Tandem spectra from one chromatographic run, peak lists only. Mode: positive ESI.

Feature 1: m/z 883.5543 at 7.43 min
827.4907 3
828.4915 1
881.5389 2
883.5532 100

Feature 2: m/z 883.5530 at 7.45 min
123.0415 1
137.0570 1
181.0815 1
223.0938 1
255.1228 1
381.1885 1
827.4883 2
828.4958 1
881.5411 2
883.5530 100

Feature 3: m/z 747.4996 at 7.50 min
123.0436 1
181.0831 2
197.0789 1
255.1186 2
329.1568 1
385.1845 1
554.4062 1
688.5065 2
689.4279 1
689.5148 1
691.4352 3
692.4438 1
745.4836 12
747.4993 100

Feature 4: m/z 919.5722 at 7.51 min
279.1573 1
789.4355 1
863.5100 3
864.5154 1
915.6009 1
916.6046 2
917.6121 1
919.5722 100

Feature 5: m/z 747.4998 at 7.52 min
123.0428 2
137.0573 2
181.0856 1
195.0986 1
209.0773 2
237.1105 1
255.1213 2
329.1568 1
688.5103 4
689.5098 2
691.4349 2
692.4422 1
745.4852 12
747.4995 100

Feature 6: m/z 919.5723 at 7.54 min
123.0421 1
195.0995 1
197.0793 1
209.0763 1
223.0932 1
267.1205 1
378.1883 1
856.5809 1
863.5130 2
864.5089 1
915.6179 1
916.6107 5
917.6107 4
919.5728 100

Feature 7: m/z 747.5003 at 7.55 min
123.0407 1
181.0830 1
195.0988 1
197.0816 1
223.0941 1
255.1204 2
329.1569 1
369.1863 1
403.1934 1
691.4359 3
693.4465 1
745.4843 10
745.5739 1
747.4998 100

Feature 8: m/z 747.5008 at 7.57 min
123.0425 1
137.0564 1
255.1213 1
329.1605 1
387.2031 1
484.3578 1
691.4366 3
692.4396 2
693.4542 3
694.4568 1
744.5391 4
745.4833 9
745.5382 3
747.5004 100

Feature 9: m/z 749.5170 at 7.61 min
251.0928 2
691.4398 2
693.4517 4
694.4561 1
746.5923 1
747.5016 28
749.5165 100

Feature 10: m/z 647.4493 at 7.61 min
123.0415 3
137.0576 3
181.0829 3
197.0789 3
255.1203 2
304.1570 2
329.1571 4
341.1563 3
423.2023 3
535.3253 18
536.3252 7
537.3398 4
645.4717 2
647.4496 100

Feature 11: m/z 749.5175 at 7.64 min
205.0875 2
223.0953 3
233.0819 2
251.0934 17
252.0960 3
269.1021 5
575.3572 3
635.3708 2
687.4787 7
688.4957 4
693.4581 3
747.5021 56
749.5162 100

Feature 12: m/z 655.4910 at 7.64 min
123.0416 6
137.0573 4
181.0864 3
209.0774 4
223.0957 2
237.1100 4
255.1225 2
295.1505 3
319.2248 13
329.1572 3
341.1598 3
375.2524 17
376.2571 2
655.4909 100

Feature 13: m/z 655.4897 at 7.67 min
123.0424 7
181.0848 5
195.1012 4
209.0797 4
223.0957 5
253.1060 4
255.1221 6
313.1614 5
319.2247 13
329.1572 7
337.2703 4
375.2516 32
376.2551 7
655.4908 100

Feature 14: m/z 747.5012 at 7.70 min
137.0586 6
195.0988 5
197.0793 6
205.0847 5
233.0814 9
251.0916 26
269.1030 28
385.1847 5
575.3539 6
687.4802 13
688.4832 7
744.5371 39
745.5438 19
747.5012 100

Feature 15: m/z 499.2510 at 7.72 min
123.0422 100
137.0574 67
179.1038 34
181.0855 67
183.0638 31
193.0847 34
195.0996 60
197.0816 42
209.0807 40
223.0976 36
235.1315 38
237.1089 68
253.1058 37
255.1206 35

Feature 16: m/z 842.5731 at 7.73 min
123.0433 4
195.0983 3
209.0809 2
282.1487 2
300.1602 4
318.1701 5
329.1582 3
346.1657 13
347.1673 4
364.1773 5
730.4531 3
782.5511 10
783.5625 6
842.5741 100

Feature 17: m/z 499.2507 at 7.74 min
123.0413 100
137.0584 64
179.0685 42
179.1061 31
181.0849 52
195.0998 77
197.0771 56
209.0789 66
223.0941 46
237.1114 83
251.1268 34
255.1217 53
309.1680 33
499.2556 31

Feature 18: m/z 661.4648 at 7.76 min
123.0416 5
197.0807 3
207.0661 4
225.0770 21
377.1929 4
489.3189 7
546.3746 4
549.3384 14
550.3428 6
601.4436 15
602.4459 5
658.5010 14
659.5051 7
661.4642 100

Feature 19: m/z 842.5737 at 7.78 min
123.0426 7
137.0574 7
181.0847 5
195.1010 4
223.0929 4
300.1591 5
328.1574 4
346.1644 15
364.1800 4
761.5978 8
782.5535 13
783.5798 15
784.5892 9
842.5761 100

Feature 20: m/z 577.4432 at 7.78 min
122.0959 5
123.0437 9
177.0872 4
181.0852 6
193.0845 4
195.0981 4
237.1114 5
253.1440 4
295.1520 4
295.1866 7
301.2142 8
303.2267 5
575.4130 58
577.4434 100

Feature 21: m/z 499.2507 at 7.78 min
123.0421 100
137.0564 64
179.0687 54
179.1015 43
181.0855 61
195.0995 65
223.0960 53
235.1299 38
237.1137 45
251.1258 41
253.1040 46
255.1209 50
497.2380 45
499.2577 33

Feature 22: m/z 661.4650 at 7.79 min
179.0701 4
207.0660 8
225.0770 38
226.0818 4
377.1954 3
489.3190 15
490.3241 3
549.3394 9
550.3441 5
601.4447 20
602.4479 8
658.5046 17
659.5084 9
661.4647 100

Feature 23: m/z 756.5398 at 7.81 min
209.0822 2
256.1344 2
274.1433 3
292.1570 2
302.1414 2
320.1502 18
321.1513 2
472.2734 3
584.3920 7
644.4122 7
645.4170 2
696.5168 8
697.5222 3
756.5394 100

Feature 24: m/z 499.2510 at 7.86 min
123.0426 100
137.0569 41
181.0862 61
183.0636 21
193.0831 25
195.0991 21
197.0792 27
223.0967 29
237.1096 56
251.1260 29
255.1199 39
267.1192 24
295.1543 34
497.2734 23

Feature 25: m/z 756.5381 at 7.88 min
123.0427 11
137.0569 11
195.0984 8
209.0779 9
211.0946 7
223.0928 6
237.1100 8
295.1526 7
320.1504 7
385.1817 8
397.1886 6
644.4075 12
696.5244 9
756.5385 100

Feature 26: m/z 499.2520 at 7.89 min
121.0637 44
123.0428 100
179.0686 31
181.0838 87
193.0835 29
195.0987 34
209.0800 37
223.0939 44
235.1354 29
237.1126 55
253.1029 29
255.1223 72
295.1531 35
309.1680 30

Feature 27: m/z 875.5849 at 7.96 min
123.0428 3
181.0853 2
195.1006 2
197.0824 2
209.0782 2
211.0921 2
237.1109 2
255.1154 1
267.1221 1
385.1788 1
455.2209 1
819.5242 3
873.5717 8
875.5856 100

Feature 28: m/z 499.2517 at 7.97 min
123.0420 100
137.0589 44
179.0683 28
181.0848 58
183.0634 32
195.1001 52
197.0816 39
209.0788 42
223.0965 25
237.1123 36
253.1056 28
253.1424 26
255.1180 44
295.1539 31

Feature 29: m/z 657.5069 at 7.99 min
123.0416 5
137.0559 3
181.0838 4
209.0798 3
223.0926 3
237.1098 3
253.1395 2
255.1216 3
313.1643 3
321.2403 7
329.1568 4
341.1572 4
377.2648 3
657.5059 100

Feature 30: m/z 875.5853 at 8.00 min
123.0436 2
181.0833 2
193.0878 1
195.0969 1
209.0798 1
253.1087 1
255.1212 1
295.1522 2
443.2182 1
459.2140 1
819.5266 2
872.6187 2
873.5684 5
875.5830 100

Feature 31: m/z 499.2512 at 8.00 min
122.0965 34
123.0430 100
137.0583 49
177.0901 39
181.0839 65
193.0832 39
195.1002 48
209.0791 47
223.0961 41
237.1120 41
255.1228 33
267.1201 35
295.1532 35
497.2783 37

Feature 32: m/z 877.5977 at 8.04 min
123.0423 3
137.0567 2
181.0840 2
197.0798 2
211.0918 2
295.1514 2
819.5195 2
821.5255 2
874.5795 3
875.5820 36
877.5987 100

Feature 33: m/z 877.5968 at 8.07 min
123.0426 2
137.0576 2
181.0845 4
197.0779 3
211.0925 1
295.1510 2
323.1094 2
415.1928 2
459.2210 2
821.5386 2
875.5826 34
877.5971 100

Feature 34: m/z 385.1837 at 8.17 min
121.0631 26
123.0421 54
137.0569 35
163.0709 14
179.0681 24
181.0845 44
183.0630 65
195.1013 17
197.0797 21
209.0765 15
223.0950 13
237.1122 24
255.1199 100
385.1844 16

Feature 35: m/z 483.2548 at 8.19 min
121.0631 29
123.0418 100
179.0689 29
181.0834 41
195.0991 37
209.0795 50
221.1145 29
223.0955 45
235.1310 44
237.1100 69
255.1208 39
295.1519 39
481.2345 30
483.2572 26

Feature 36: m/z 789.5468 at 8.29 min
123.0422 6
137.0586 4
197.0783 5
209.0769 5
255.1205 6
279.0861 15
297.0981 9
329.1578 4
617.4008 4
729.5293 10
730.5337 4
786.5850 13
787.5915 5
789.5487 100

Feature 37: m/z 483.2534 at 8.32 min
122.0976 43
123.0428 74
137.0569 54
177.0892 43
179.0680 41
181.0828 63
193.0837 43
195.1006 58
209.0797 47
223.0929 40
237.1094 100
255.1211 44
295.1524 44
483.2592 41

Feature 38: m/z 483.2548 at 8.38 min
121.0629 43
123.0425 85
137.0577 54
179.0670 40
181.0835 100
193.0836 45
195.1006 62
209.0800 44
223.0937 44
237.1116 61
255.1232 41
295.1540 46
351.1791 44
481.2462 45

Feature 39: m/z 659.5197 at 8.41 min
123.0413 23
137.0573 17
181.0830 17
195.0987 16
197.0774 12
209.0807 12
223.0933 9
255.1195 9
329.1579 18
341.1555 20
355.1740 10
369.1904 11
657.5430 10
659.5211 100

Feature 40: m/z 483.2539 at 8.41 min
123.0417 94
137.0591 45
179.0691 39
181.0841 53
193.0846 34
195.1000 42
209.0775 72
221.1140 35
223.0928 58
235.1331 43
237.1091 100
293.1375 36
481.2794 36
483.2530 43

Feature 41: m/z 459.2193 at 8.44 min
121.0628 22
123.0417 39
137.0565 41
138.0643 14
181.0864 19
183.0633 37
195.0990 22
197.0782 35
221.1178 16
237.1088 18
255.1221 57
269.1357 27
329.1584 14
457.3505 100

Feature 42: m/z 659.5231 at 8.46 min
123.0417 9
137.0572 4
181.0845 8
197.0779 6
255.1225 7
313.1622 6
321.2408 18
329.1592 10
339.2915 8
341.1597 6
369.1891 6
377.2692 5
657.5846 4
659.5234 100

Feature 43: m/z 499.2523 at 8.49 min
121.0623 33
123.0426 100
137.0587 41
177.0901 41
181.0839 73
193.0845 36
197.0804 44
223.0965 51
235.1303 32
237.1137 60
253.1049 34
255.1206 60
311.1484 32
497.2721 42

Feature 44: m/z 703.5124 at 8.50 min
123.0433 18
137.0585 8
181.0844 7
195.1004 14
255.1196 10
267.1215 8
329.1548 11
350.1600 8
385.1844 10
399.2014 9
591.3883 12
592.3942 10
639.4958 9
703.5140 100

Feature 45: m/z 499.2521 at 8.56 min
123.0422 100
137.0574 48
177.0898 25
181.0830 53
195.1009 34
197.0781 24
209.0779 26
223.0954 28
237.1120 33
251.1300 25
255.1208 34
295.1512 25
369.1926 28
499.2483 22

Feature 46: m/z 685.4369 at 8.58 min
123.0431 1
685.4366 100

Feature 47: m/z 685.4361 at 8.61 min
685.4365 100

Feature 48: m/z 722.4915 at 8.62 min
495.2661 19
496.2708 7
551.3293 22
552.3329 7
607.3917 17
608.3959 6
663.4545 12
664.4578 5
685.4363 100
686.4399 19

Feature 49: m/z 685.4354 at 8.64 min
685.4355 100

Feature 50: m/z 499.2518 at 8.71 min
123.0425 100
137.0575 38
179.0681 36
179.1041 40
181.0858 83
195.1005 41
197.0802 44
209.0811 51
223.0947 33
237.1107 89
255.1204 76
267.1182 36
497.2691 33
499.2528 33

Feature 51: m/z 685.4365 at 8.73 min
123.0420 20
137.0569 12
181.0851 14
195.0996 10
197.0773 13
209.0791 10
237.1115 15
255.1193 16
295.1533 10
329.1572 13
369.1891 13
385.1842 12
683.5898 10
685.4357 100

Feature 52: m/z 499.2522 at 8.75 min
123.0421 100
137.0592 39
179.0688 32
181.0831 62
183.0633 36
195.0979 46
209.0799 42
223.0953 33
237.1095 56
253.1062 37
255.1208 54
295.1520 33
309.1727 27
497.2733 26

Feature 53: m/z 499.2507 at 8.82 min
123.0423 100
137.0577 28
181.0831 72
195.1021 28
197.0821 43
209.0794 22
223.0957 31
235.1309 32
237.1108 44
255.1203 31
295.1532 24
311.1470 22
497.2386 23
499.2529 28

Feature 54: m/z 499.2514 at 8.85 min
123.0415 92
137.0571 40
179.0687 42
181.0837 100
193.0822 44
195.1013 54
197.0797 33
235.1303 30
237.1108 57
251.1252 43
253.1048 38
255.1225 41
267.1187 30
295.1519 32

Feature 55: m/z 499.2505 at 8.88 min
123.0428 100
137.0579 29
177.0895 29
179.0684 29
179.1049 26
181.0849 50
195.0990 44
197.0813 34
223.0951 25
237.1102 45
239.1266 27
255.1221 59
267.1216 25
497.2346 29

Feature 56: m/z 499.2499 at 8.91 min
121.0607 38
123.0422 100
165.0537 36
179.0660 37
181.0833 95
183.0631 41
193.0849 40
195.0970 36
197.0782 39
223.0941 71
237.1105 58
255.1200 91
295.1501 48
309.1693 44

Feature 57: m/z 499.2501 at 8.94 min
121.0626 36
123.0417 100
137.0562 31
181.0822 58
195.1009 41
197.0788 33
223.0954 34
235.1305 41
237.1088 36
239.0879 31
253.1039 34
255.1205 52
295.1509 33
499.2478 29

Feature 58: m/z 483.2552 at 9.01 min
123.0415 100
137.0576 39
163.0719 26
179.1038 26
181.0840 58
193.0829 27
195.0992 44
209.0789 53
223.0956 32
235.1343 26
237.1100 52
295.1536 32
351.1805 29
483.2576 32

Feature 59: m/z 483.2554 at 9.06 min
123.0417 100
137.0573 37
181.0836 65
193.0846 26
209.0792 46
223.0964 44
235.1326 39
237.1085 66
251.1270 29
255.1200 31
295.1548 44
481.2419 25
481.2762 42
483.2502 26

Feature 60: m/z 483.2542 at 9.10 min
121.0634 35
122.0970 50
123.0421 100
137.0578 33
179.0688 31
181.0858 43
195.0990 41
209.0788 43
223.0946 38
235.1302 31
237.1086 71
253.1421 46
255.1231 50
481.2742 34

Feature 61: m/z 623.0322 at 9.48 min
331.9547 4
351.9586 8
393.9745 15
413.9786 15
415.9748 16
455.9876 15
457.9834 5
475.9938 22
477.9894 31
540.0086 87
541.0051 9
558.0160 25
559.0237 5
623.0324 100

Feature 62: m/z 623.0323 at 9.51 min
290.9261 5
331.9575 7
351.9584 7
393.9724 21
413.9775 8
415.9748 7
455.9876 19
475.9924 18
477.9895 28
478.9833 5
540.0073 79
541.0175 7
558.0162 30
623.0305 100

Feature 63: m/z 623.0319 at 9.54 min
287.9492 5
291.9422 6
331.9579 7
393.9717 18
413.9772 12
415.9727 11
455.9893 20
475.9932 25
477.9903 39
540.0068 93
541.0054 11
542.0082 5
558.0183 29
623.0311 100

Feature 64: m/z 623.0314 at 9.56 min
269.9379 5
287.9523 5
331.9562 7
353.9599 5
393.9718 13
413.9764 11
455.9874 11
457.9862 5
475.9951 16
477.9897 23
540.0062 77
541.0026 9
558.0148 28
623.0314 100

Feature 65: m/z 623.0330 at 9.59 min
274.9334 4
289.9442 4
331.9549 8
393.9802 6
413.9779 12
415.9775 10
455.9856 15
457.9822 4
475.9912 18
477.9899 31
540.0077 72
541.0075 8
558.0179 24
623.0336 100

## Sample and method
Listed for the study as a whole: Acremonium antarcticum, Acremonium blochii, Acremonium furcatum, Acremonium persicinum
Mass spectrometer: impact HD
Preparation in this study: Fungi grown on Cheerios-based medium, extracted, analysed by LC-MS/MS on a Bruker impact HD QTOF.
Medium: Cheerios-based medium
Method: LC-MS/MS, Bruker impact HD
Study: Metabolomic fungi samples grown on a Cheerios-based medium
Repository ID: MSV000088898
